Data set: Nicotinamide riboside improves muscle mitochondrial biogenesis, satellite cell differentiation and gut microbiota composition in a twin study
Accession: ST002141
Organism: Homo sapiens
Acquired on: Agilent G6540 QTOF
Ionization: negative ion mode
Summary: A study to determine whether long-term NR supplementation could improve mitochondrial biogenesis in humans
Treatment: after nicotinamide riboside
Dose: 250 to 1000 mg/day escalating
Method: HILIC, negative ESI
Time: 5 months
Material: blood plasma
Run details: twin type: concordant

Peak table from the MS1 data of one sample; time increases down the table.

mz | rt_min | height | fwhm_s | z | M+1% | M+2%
821.010 | 11.96 | 7.6e2 | 7 | - | - | -
693.007 | 11.97 | 1.1e3 | 13 | - | - | -
496.998 | 11.97 | 1.1e3 | 67 | - | - | -
841.005 | 11.97 | 1.1e3 | 43 | - | - | -
495.001 | 11.97 | 9.6e2 | 4 | - | - | -
330.991 | 11.97 | 8.4e2 | 10 | - | - | -
927.005 | 11.97 | 7.8e2 | 35 | - | - | -
817.001 | 11.97 | 7.6e2 | 6 | - | - | -
963.008 | 11.97 | 7.5e2 | 8 | - | - | -
652.999 | 11.98 | 1.0e3 | 24 | - | - | -
711.006 | 11.98 | 1.0e3 | 17 | - | - | -
364.990 | 11.98 | 9.0e2 | 26 | - | - | -
342.987 | 11.99 | 1.1e3 | 10 | - | - | -
825.007 | 11.99 | 8.8e2 | 13 | - | - | -
336.995 | 11.99 | 8.7e2 | 7 | - | - | -
248.998 | 11.99 | 8.5e2 | 19 | - | - | -
291.001 | 11.99 | 8.1e2 | 6 | - | - | -
851.001 | 11.99 | 7.7e2 | 10 | - | - | -
627.000 | 12.00 | 1.1e3 | 18 | - | - | -
721.004 | 12.00 | 9.2e2 | 20 | - | - | -
316.991 | 12.00 | 9.0e2 | 6 | - | - | -
704.993 | 12.00 | 8.7e2 | 10 | - | - | -
775.007 | 12.00 | 8.2e2 | 20 | - | - | -
926.996 | 12.00 | 8.0e2 | 4 | - | - | -
564.994 | 12.01 | 1.1e3 | 9 | - | - | -
737.001 | 12.01 | 1.1e3 | 26 | - | - | -
352.989 | 12.01 | 1.0e3 | 12 | - | - | -
389.000 | 12.01 | 9.1e2 | 9 | - | - | -
278.990 | 12.01 | 8.6e2 | 7 | - | - | -
1023.018 | 12.01 | 8.5e2 | 19 | - | - | -
705.006 | 12.01 | 8.4e2 | 10 | - | - | -
795.000 | 12.01 | 7.8e2 | 4 | - | - | -
338.995 | 12.02 | 1.1e3 | 28 | - | - | -
570.991 | 12.02 | 1.0e3 | 6 | - | - | -
256.992 | 12.02 | 9.4e2 | 7 | - | - | -
865.015 | 12.02 | 9.3e2 | 4 | - | - | -
801.011 | 12.02 | 9.1e2 | 26 | - | - | -
722.997 | 12.02 | 8.9e2 | 6 | - | - | -
899.006 | 12.02 | 8.2e2 | 23 | - | - | -
877.009 | 12.02 | 7.5e2 | 12 | - | - | -
300.996 | 12.03 | 1.0e3 | 7 | - | - | -
702.996 | 12.03 | 1.0e3 | 9 | - | - | -
644.991 | 12.03 | 9.8e2 | 6 | - | - | -
681.004 | 12.03 | 9.6e2 | 13 | - | - | -
719.012 | 12.03 | 9.5e2 | 5 | - | - | -
763.002 | 12.03 | 9.4e2 | 29 | - | - | -
957.007 | 12.03 | 8.3e2 | 17 | - | - | -
274.997 | 12.03 | 8.2e2 | 9 | - | - | -
436.997 | 12.04 | 1.1e3 | 6 | - | - | -
695.002 | 12.04 | 1.1e3 | 43 | - | - | -
663.005 | 12.04 | 1.0e3 | 17 | - | - | -
460.990 | 12.04 | 9.9e2 | 8 | - | - | -
529.002 | 12.04 | 9.7e2 | 9 | - | - | -
781.006 | 12.04 | 9.0e2 | 26 | - | - | -
733.007 | 12.04 | 8.7e2 | 21 | 1 | 58 | -
584.994 | 12.05 | 9.7e2 | 11 | - | - | -
512.992 | 12.05 | 9.5e2 | 8 | - | - | -
430.999 | 12.05 | 9.4e2 | 5 | - | - | -
815.005 | 12.05 | 9.4e2 | 23 | - | - | -
687.003 | 12.05 | 8.9e2 | 26 | 1 | 55 | -
939.005 | 12.05 | 8.1e2 | 20 | - | - | -
865.003 | 12.05 | 7.9e2 | 25 | - | - | -
240.995 | 12.05 | 7.6e2 | 4 | - | - | -
566.997 | 12.06 | 1.1e3 | 20 | - | - | -
692.997 | 12.06 | 9.4e2 | 12 | - | - | -
870.999 | 12.06 | 8.7e2 | 20 | 1 | 54 | 93
745.000 | 12.06 | 8.5e2 | 23 | 1 | 53 | -
657.001 | 12.07 | 1.1e3 | 16 | - | - | -
380.998 | 12.07 | 1.1e3 | 8 | - | - | -
394.991 | 12.07 | 1.1e3 | 17 | - | - | -
811.005 | 12.07 | 9.3e2 | 43 | - | - | -
749.004 | 12.07 | 9.1e2 | 26 | - | - | -
734.998 | 12.07 | 9.0e2 | 23 | - | - | -
799.009 | 12.07 | 9.0e2 | 12 | - | - | -
813.007 | 12.07 | 8.6e2 | 31 | - | - | -
893.004 | 12.07 | 8.1e2 | 21 | - | - | -
468.999 | 12.08 | 1.1e3 | 7 | - | - | -
795.009 | 12.08 | 1.1e3 | 17 | - | - | -
385.000 | 12.08 | 9.9e2 | 4 | - | - | -
494.991 | 12.08 | 9.2e2 | 8 | - | - | -
755.003 | 12.08 | 7.7e2 | 7 | - | - | -
474.994 | 12.09 | 1.2e3 | 22 | - | - | -
342.993 | 12.09 | 1.1e3 | 13 | - | - | -
246.991 | 12.09 | 1.0e3 | 6 | - | - | -
556.999 | 12.09 | 1.0e3 | 18 | - | - | -
773.003 | 12.09 | 1.0e3 | 22 | - | - | -
725.001 | 12.09 | 8.2e2 | 2 | - | - | -
113.989 | 12.09 | 7.7e2 | 6 | - | - | -
1055.012 | 12.09 | 7.6e2 | 17 | - | - | -
304.995 | 12.09 | 7.6e2 | 12 | - | - | -
727.002 | 12.10 | 1.1e3 | 33 | - | - | -
378.996 | 12.10 | 1.1e3 | 9 | - | - | -
334.988 | 12.10 | 1.0e3 | 8 | - | - | -
721.006 | 12.10 | 9.2e2 | 7 | - | - | -
869.008 | 12.10 | 8.9e2 | 13 | - | - | -
783.004 | 12.10 | 8.9e2 | 28 | - | - | -
288.994 | 12.10 | 8.1e2 | 5 | - | - | -
627.002 | 12.10 | 7.6e2 | 4 | - | - | -
330.997 | 12.11 | 1.1e3 | 25 | - | - | -
444.993 | 12.11 | 9.7e2 | 17 | - | - | -
